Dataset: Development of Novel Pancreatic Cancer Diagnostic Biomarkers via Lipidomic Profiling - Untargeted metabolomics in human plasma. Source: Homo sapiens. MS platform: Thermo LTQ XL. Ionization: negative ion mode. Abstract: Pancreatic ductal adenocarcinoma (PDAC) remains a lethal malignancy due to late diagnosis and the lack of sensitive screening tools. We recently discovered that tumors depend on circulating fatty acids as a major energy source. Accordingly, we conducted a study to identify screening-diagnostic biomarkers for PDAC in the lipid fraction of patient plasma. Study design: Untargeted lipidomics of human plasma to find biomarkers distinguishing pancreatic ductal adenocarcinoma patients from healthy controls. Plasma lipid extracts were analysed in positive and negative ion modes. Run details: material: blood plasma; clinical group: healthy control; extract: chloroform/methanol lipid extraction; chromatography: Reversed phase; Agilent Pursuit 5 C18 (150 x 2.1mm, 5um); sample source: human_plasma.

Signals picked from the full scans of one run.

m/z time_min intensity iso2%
306.917 17.05 4.2e4 -
170.944 17.05 2.3e4 -
374.905 17.05 2.3e4 -
139.007 17.21 2.9e4 -
343.993 17.21 2.5e4 -
316.946 17.39 5.1e5 -
384.933 17.39 2.3e5 -
452.921 17.39 1.0e5 -
249.963 17.39 3.8e4 -
113.989 17.46 3.8e4 -
294.952 17.54 6.2e4 -
158.978 17.55 1.6e5 -
226.965 17.55 1.3e5 -
268.953 17.55 4.0e4 -
304.913 17.57 3.6e4 -
128.975 17.66 8.6e4 -
218.971 17.76 3.8e4 -
343.993 17.82 5.0e4 -
178.957 17.82 4.0e4 -
178.957 18.06 3.4e4 -
91.004 18.44 1.0e5 -
306.918 18.44 6.1e4 -
113.989 18.47 4.5e4 -
170.944 18.66 6.8e4 -
91.004 18.67 1.7e5 -
306.918 18.84 6.5e4 -
89.024 19.36 6.0e4 -
113.989 19.39 5.3e4 -
96.960 19.40 6.1e4 -
170.944 19.48 4.5e4 -
96.960 19.63 4.6e4 -
306.918 19.70 4.7e4 -
91.004 19.71 2.3e5 -
113.989 19.71 5.1e4 -
